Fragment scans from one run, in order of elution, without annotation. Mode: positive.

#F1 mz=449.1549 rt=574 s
(421.1331, 100)
(403.1224, 36)
(383.0963, 16)
(426.1382, 13)
(444.1494, 9)
(393.0458, 6)
(385.1103, 5)
(367.0984, 3)
(336.9824, 3)
(401.1077, 3)
(445.1700, 2)
(408.1277, 2)
(381.0810, 2)
(379.0869, 2)
(449.1546, 2)
(406.1115, 1)
(365.0850, 1)
(439.1414, 1)
(393.1020, 1)

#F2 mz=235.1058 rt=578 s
(235.1056, 100)
(151.0387, 47)
(111.0533, 17)
(179.1063, 1)
(217.1945, 1)

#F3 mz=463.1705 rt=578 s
(435.1484, 100)
(440.1544, 91)
(458.1645, 76)
(417.1384, 23)
(397.1124, 18)
(422.1421, 14)
(463.1697, 9)
(327.0340, 7)
(379.1010, 6)
(313.0182, 6)
(341.0496, 6)
(299.0031, 6)
(399.1296, 5)
(371.1800, 3)
(331.0246, 3)
(353.7223, 3)
(211.7877, 3)
(66.9083, 3)
(128.0042, 3)
(164.1417, 3)
(430.1723, 3)
(331.3168, 3)
(93.9327, 3)
(389.4410, 3)
(102.8985, 3)
(55.0782, 3)
(339.1653, 3)
(94.9367, 3)
(125.8791, 3)
(58.0654, 2)

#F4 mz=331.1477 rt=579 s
(170.0853, 100)
(331.1473, 75)
(202.1416, 24)
(114.9610, 10)
(181.0864, 8)
(115.9672, 5)
(116.9733, 4)
(154.1082, 3)
(186.1652, 2)
(179.0527, 2)
(275.0063, 2)
(132.9712, 1)
(164.0003, 1)

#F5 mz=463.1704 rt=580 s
(435.1488, 100)
(440.1542, 62)
(458.1642, 57)
(417.1368, 24)
(397.1110, 24)
(422.1440, 10)
(463.1700, 8)
(379.1006, 7)
(299.0021, 5)
(415.1217, 5)
(341.0491, 5)
(79.9292, 4)
(300.7551, 3)
(134.0619, 3)
(433.2033, 3)
(386.3560, 3)
(120.1354, 2)
(388.9353, 2)
(190.2415, 2)
(451.1609, 2)
(448.9780, 2)
(79.9246, 2)
(183.9013, 2)

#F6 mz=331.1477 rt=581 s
(331.1471, 100)
(202.1415, 64)
(164.0007, 50)
(179.0529, 40)
(170.0852, 37)
(186.1644, 36)
(154.1081, 27)
(145.9902, 17)
(234.1135, 10)
(148.0235, 3)
(165.0068, 2)
(153.1017, 2)
(114.9611, 2)
(249.0437, 1)
(130.9378, 1)
(112.9275, 1)
(224.7751, 1)
(146.9966, 1)
(171.8452, 1)

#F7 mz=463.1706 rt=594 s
(435.1487, 100)
(440.1539, 64)
(458.1648, 54)
(417.1376, 23)
(397.1115, 10)
(463.1750, 10)
(422.1411, 8)
(399.1265, 3)
(379.1026, 3)
(381.1136, 2)
(415.1224, 2)
(453.1607, 2)
(459.1855, 2)
(395.0970, 2)
(420.1258, 1)
(407.1131, 1)
(297.1287, 1)
(434.1536, 1)

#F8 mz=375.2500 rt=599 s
(375.2489, 100)
(210.9391, 1)
(335.7578, 1)
(345.1844, 1)
(109.9012, 1)
(167.9959, 1)
(299.2062, 1)
(300.7885, 1)
(59.9002, 1)
(220.2374, 1)
(59.9233, 1)

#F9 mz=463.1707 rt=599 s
(435.1487, 100)
(417.1380, 35)
(440.1537, 16)
(397.1121, 15)
(458.1651, 12)
(349.2703, 5)
(291.2288, 4)
(399.1265, 4)
(381.1136, 4)
(363.2868, 3)
(422.1445, 2)
(415.1222, 2)
(459.1876, 2)
(420.1282, 2)
(379.1010, 2)
(453.1619, 2)
(395.0937, 1)
(393.1032, 1)
(407.1178, 1)

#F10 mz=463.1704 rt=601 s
(435.1487, 100)
(417.1377, 32)
(397.1119, 14)
(440.1538, 14)
(458.1645, 9)
(349.2702, 5)
(399.1259, 5)
(381.1141, 4)
(291.2284, 3)
(415.1216, 3)
(453.1569, 2)
(363.2863, 2)
(422.1407, 2)
(395.0961, 2)
(393.1062, 2)
(420.1268, 1)
(379.0970, 1)
(459.1839, 1)
(407.1191, 1)

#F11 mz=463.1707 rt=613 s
(435.1484, 100)
(417.1380, 47)
(397.1122, 14)
(440.1542, 11)
(399.1273, 8)
(458.1650, 5)
(305.2447, 4)
(393.1003, 4)
(389.2996, 3)
(433.2036, 3)
(291.2278, 3)
(123.0412, 3)
(121.8728, 3)
(126.1179, 3)
(258.7753, 3)
(303.1410, 3)
(379.0941, 3)
(343.2026, 3)
(159.9544, 3)
(113.9460, 2)
(270.7735, 2)
(72.1009, 2)
(105.9077, 2)
(305.1992, 2)
(153.8089, 2)
(74.8886, 2)
(60.9600, 2)

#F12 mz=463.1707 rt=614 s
(435.1502, 100)
(417.1376, 46)
(440.1545, 18)
(397.1142, 14)
(389.3042, 13)
(458.1688, 13)
(291.2299, 8)
(366.8717, 7)
(399.1349, 6)
(227.7521, 6)
(403.3163, 6)
(433.2086, 5)
(341.9159, 5)
(319.6927, 5)
(355.0310, 5)
(180.8446, 5)
(421.5084, 5)
(179.7851, 5)
(408.9021, 5)
(235.9225, 5)
(83.9961, 5)
(402.9255, 5)
(284.1944, 5)
(59.0206, 5)
(335.0583, 4)

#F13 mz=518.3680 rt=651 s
(518.3715, 100)
(159.0645, 26)
(381.2980, 10)
(83.9530, 8)
(507.1612, 7)
(463.0860, 7)
(122.9682, 6)
(367.9648, 6)
(473.3864, 6)
(57.9326, 6)
(290.0392, 5)
(155.8155, 5)
(66.0667, 5)
(57.0796, 4)

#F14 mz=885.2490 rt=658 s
(283.2632, 100)
(215.1266, 63)
(828.6083, 54)
(678.2904, 39)
(120.9316, 36)
(153.1277, 35)
(290.1751, 35)
(119.0847, 34)
(240.8780, 34)
(57.9462, 33)
(222.7451, 32)
(666.6437, 31)
(824.5607, 31)
(543.3138, 31)
(56.9467, 30)
(168.1119, 30)
(145.1634, 30)
(138.0114, 28)

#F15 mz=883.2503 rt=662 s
(411.8005, 100)
(881.5923, 89)
(776.9587, 84)
(405.0337, 84)
(861.1106, 82)
(172.9346, 78)
(581.9134, 75)
(462.0591, 75)
(68.0725, 74)
(645.6582, 73)
(313.9929, 73)
(684.1175, 73)
(558.2154, 73)
(335.6901, 71)
(717.9271, 69)
(162.1433, 67)
(122.9430, 65)
(172.8336, 61)
(72.0249, 60)

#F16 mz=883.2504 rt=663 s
(83.9020, 100)
(572.6184, 81)
(356.1843, 75)
(193.1924, 72)
(258.2062, 71)
(704.1909, 71)
(75.9334, 71)
(131.0031, 70)
(143.8845, 70)
(444.5157, 69)
(218.9315, 68)
(597.5302, 66)

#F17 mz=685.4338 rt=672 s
(685.4335, 100)
(670.4042, 1)

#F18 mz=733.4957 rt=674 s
(69.0444, 100)
(477.3207, 13)
(251.1229, 12)
(70.0479, 11)
(463.3005, 11)
(237.1080, 10)
(367.1770, 9)
(169.0464, 7)
(267.1146, 7)
(660.4434, 7)
(387.1751, 7)
(715.5463, 7)
(169.2124, 7)
(110.1271, 7)
(708.9144, 7)
(272.1023, 6)
(70.0713, 6)
(50.9602, 6)
(99.8958, 6)
(61.9107, 5)
(59.9491, 5)

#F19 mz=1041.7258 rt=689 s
(1041.7239, 100)
(230.1068, 1)

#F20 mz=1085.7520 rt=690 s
(1085.7515, 100)
(483.0836, 7)
(825.7399, 5)
(237.7974, 5)
(859.1668, 4)
(307.7948, 4)
(454.7383, 4)
(1006.7255, 4)
(1066.5795, 4)
(149.1857, 4)
(378.1127, 4)
(917.7597, 4)
(560.9796, 4)
(1058.5493, 4)
(207.7930, 4)
(99.0063, 4)
(186.7930, 4)
(365.4512, 4)
(73.0220, 3)

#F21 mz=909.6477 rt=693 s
(909.6451, 100)

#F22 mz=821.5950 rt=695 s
(821.5932, 100)
(821.7233, 3)
(821.7848, 3)

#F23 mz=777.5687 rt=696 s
(777.5677, 100)
(777.6885, 4)

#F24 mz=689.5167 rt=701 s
(689.5077, 100)
(517.3818, 13)
(629.5314, 12)
(405.2185, 10)
(69.0445, 7)
(133.0850, 7)
(517.4517, 5)
(571.5002, 5)
(145.1651, 5)
(153.9289, 5)
(363.9240, 4)
(265.2285, 4)
(406.2094, 4)
(433.2408, 4)
(402.7682, 4)

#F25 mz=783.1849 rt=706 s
(783.1835, 100)
(746.5522, 1)
(767.7791, 1)
(72.0598, 1)
(102.9370, 1)
(376.0084, 1)
(117.8483, 1)
(650.3847, 1)
(91.9914, 1)
(102.9987, 1)
(726.8117, 1)
(374.9212, 1)

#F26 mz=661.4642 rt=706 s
(661.4579, 100)
(489.3538, 87)
(405.2235, 49)
(195.0986, 21)
(467.3708, 19)
(547.4677, 7)
(561.4843, 7)
(489.4241, 6)
(383.2438, 5)
(109.1018, 5)
(173.1184, 4)
(601.5052, 4)
(123.0427, 3)
(153.0529, 3)
(155.1077, 2)
(193.0844, 2)
(95.0858, 1)
(518.0430, 1)
(319.3768, 1)
(490.3651, 1)
(79.9140, 1)
(556.6271, 1)
(156.1114, 1)
(237.1455, 1)
(314.7548, 1)
(67.9797, 1)
(69.0456, 1)
(95.9377, 1)
(50.9224, 1)
(100.0627, 1)
(148.9468, 1)

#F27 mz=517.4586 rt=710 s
(517.4562, 100)
(459.4164, 42)
(391.2016, 1)
(265.0626, 1)

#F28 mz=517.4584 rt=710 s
(517.4581, 100)
(459.4165, 41)
(265.0601, 2)
(391.2021, 2)
(457.3267, 1)
(384.8771, 1)
(182.8335, 1)
(143.0150, 1)
(87.0695, 1)
(480.4617, 1)
(178.7894, 1)
(239.2013, 1)
(294.0944, 1)

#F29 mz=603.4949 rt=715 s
(603.4921, 100)
(543.4753, 67)
(529.4583, 34)
(501.4278, 18)
(545.4532, 18)
(515.4424, 14)
(510.2889, 10)
(321.1434, 8)
(286.2179, 8)
(69.0448, 7)
(320.3612, 7)
(96.8583, 7)
(462.2883, 7)
(114.0365, 7)
(131.9639, 7)
(292.1339, 6)
(550.2346, 6)
(165.1997, 6)
(121.0622, 6)
(81.0883, 6)
(113.9207, 6)

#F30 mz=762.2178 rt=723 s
(301.0588, 100)
(299.0612, 79)
(361.0254, 78)
(167.0553, 62)
(300.0618, 59)
(91.0570, 43)
(239.0946, 38)
(359.0279, 38)
(302.0597, 34)
(360.0284, 32)
(169.0518, 32)
(362.0259, 29)
(363.0240, 26)
(241.0923, 24)
(240.0949, 22)
(149.0449, 22)
(225.0425, 21)
(357.0668, 21)
(303.0565, 19)
(168.0558, 19)
(346.9723, 18)
(417.0335, 18)
(227.0410, 18)
(419.0316, 11)
(226.0428, 10)
(356.0707, 10)
(418.0326, 10)
(358.0682, 9)
(345.9771, 9)
(416.0364, 8)
(355.0714, 8)
(347.9751, 8)
(114.0735, 8)
(242.0936, 8)
(151.0422, 7)
(92.0570, 7)

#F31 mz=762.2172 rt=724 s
(301.0583, 100)
(299.0609, 78)
(361.0253, 73)
(167.0551, 68)
(300.0615, 53)
(91.0569, 45)
(239.0944, 41)
(360.0283, 35)
(241.0918, 32)
(302.0587, 31)
(362.0261, 27)
(149.0445, 25)
(359.0257, 25)
(363.0231, 25)
(169.0514, 23)
(225.0428, 22)
(303.0562, 21)
(240.0949, 21)
(357.0663, 21)
(417.0339, 20)
(346.9721, 19)
(168.0550, 15)
(227.0382, 14)
(419.0338, 11)
(358.0690, 11)
(359.0648, 10)
(355.0679, 9)
(226.0439, 9)
(356.0677, 8)
(151.0409, 8)
(418.0305, 8)
(221.0834, 8)
(345.9756, 8)
(93.0535, 7)
(416.0341, 7)
(242.0920, 7)

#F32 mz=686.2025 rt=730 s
(361.0251, 100)
(359.0272, 95)
(360.0276, 51)
(91.0568, 48)
(239.0941, 45)
(355.0688, 38)
(167.0548, 37)
(299.0605, 33)
(357.0671, 31)
(225.0422, 31)
(241.0915, 18)
(301.0585, 16)
(240.0953, 16)
(356.0696, 16)
(431.0864, 15)
(223.0643, 14)
(285.0078, 11)
(149.0445, 11)
(420.9916, 11)
(300.0613, 10)
(221.0836, 10)
(226.0421, 9)
(227.0411, 9)
(114.0730, 8)
(429.0876, 8)
(373.0792, 8)
(303.0197, 8)
(169.0512, 6)
(341.0157, 6)
(168.0552, 6)
(227.0222, 5)
(287.0128, 5)
(343.0185, 5)
(375.0768, 5)
(268.9782, 5)
(286.0078, 5)

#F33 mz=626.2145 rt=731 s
(355.0673, 100)
(299.0612, 76)
(359.0286, 39)
(172.8681, 32)
(465.3778, 32)
(134.9250, 32)
(223.0615, 31)
(264.0670, 31)
(175.9550, 30)
(203.8916, 30)
(262.9836, 30)
(231.1410, 30)
(95.1282, 29)
(127.1244, 28)
(181.1802, 28)
(387.7848, 28)
(124.8978, 27)
(140.0231, 27)
(174.9098, 27)
(55.0185, 25)
(67.0582, 25)
(61.0643, 23)

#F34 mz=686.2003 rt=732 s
(361.0252, 100)
(359.0273, 80)
(360.0276, 51)
(239.0941, 48)
(91.0569, 42)
(167.0549, 33)
(225.0423, 28)
(357.0670, 28)
(355.0689, 26)
(299.0600, 20)
(241.0913, 18)
(356.0695, 15)
(240.0949, 14)
(301.0584, 13)
(431.0857, 12)
(420.9930, 10)
(149.0441, 10)
(285.0089, 9)
(227.0401, 9)
(221.0845, 9)
(114.0730, 8)
(226.0427, 7)
(223.0630, 7)
(300.0615, 6)
(169.0516, 6)
(303.0190, 6)
(429.0883, 5)
(375.0760, 5)
(287.0090, 5)
(418.9956, 5)
(227.0212, 5)
(430.0919, 5)
(168.0542, 5)
(341.0132, 5)
(419.9929, 4)
(343.0167, 4)

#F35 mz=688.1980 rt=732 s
(361.0247, 100)
(363.0229, 47)
(362.0249, 47)
(360.0278, 40)
(357.0667, 38)
(91.0568, 37)
(359.0289, 36)
(167.0547, 34)
(241.0913, 33)
(239.0940, 29)
(301.0588, 22)
(225.0418, 21)
(240.0952, 18)
(227.0387, 17)
(169.0511, 15)
(358.0671, 14)
(356.0679, 13)
(355.0705, 10)
(299.0619, 10)
(226.0438, 10)
(359.0658, 10)
(114.0734, 9)
(287.0076, 9)
(300.0625, 9)
(431.0862, 9)
(433.0846, 9)
(93.0544, 8)
(305.0176, 8)
(420.9916, 8)
(285.0108, 8)
(599.5642, 8)
(168.0556, 7)
(432.0870, 7)
(242.0945, 6)
(375.0784, 6)
(222.0870, 6)

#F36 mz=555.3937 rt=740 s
(315.1768, 100)
(314.1833, 59)
(313.1796, 34)
(555.3879, 15)
(263.1983, 5)
(264.2021, 2)
(169.0050, 1)
(277.7805, 1)
(485.0426, 1)
(527.5214, 1)
(265.2045, 1)
(498.3990, 1)
(152.0160, 1)
(525.3279, 1)
(230.8377, 1)
(158.8478, 1)
(234.7623, 1)
(126.1182, 1)
(82.8898, 1)
(162.7997, 1)

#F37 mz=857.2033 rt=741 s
(857.2020, 100)
(613.0372, 1)
(80.0935, 1)
(417.3742, 1)
(94.0285, 1)
(164.1995, 1)
(161.0621, 1)
(100.1286, 1)
(211.1798, 1)
(296.3413, 1)
(169.0023, 1)
(203.8661, 1)
(207.2460, 1)

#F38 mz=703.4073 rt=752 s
(671.3800, 100)
(483.2251, 21)
(645.3622, 13)
(685.3893, 7)
(487.4169, 6)
(447.3089, 5)
(153.0514, 5)
(551.4973, 4)
(123.0416, 4)
(195.0984, 4)
(133.0845, 4)
(481.2470, 4)
(93.9523, 4)
(430.2736, 4)
(609.6901, 4)
(479.9823, 4)
(264.9409, 4)
(419.2976, 4)
(277.0579, 3)
(445.5439, 3)
(503.4460, 3)
(90.9084, 3)

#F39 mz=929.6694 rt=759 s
(929.6695, 100)
(874.2012, 8)
(490.2957, 8)
(400.0744, 6)
(233.2973, 6)
(435.4011, 6)
(136.0764, 6)
(304.7995, 6)
(297.8772, 6)
(444.3940, 6)
(290.7123, 5)
(300.8594, 5)
(93.9897, 5)
(368.2082, 5)
(80.0988, 5)

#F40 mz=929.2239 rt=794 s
(929.2228, 100)
(690.6010, 3)
(659.4321, 3)
(346.7095, 3)
(540.0657, 3)
(250.9988, 3)
(517.4476, 3)
(898.3209, 3)
(184.2217, 3)
(114.9265, 3)
(573.6290, 3)
(158.1308, 2)
(82.0159, 2)

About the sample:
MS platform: LTQ Orbitrap Elite
Method: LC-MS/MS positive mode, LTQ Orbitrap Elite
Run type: blank
Data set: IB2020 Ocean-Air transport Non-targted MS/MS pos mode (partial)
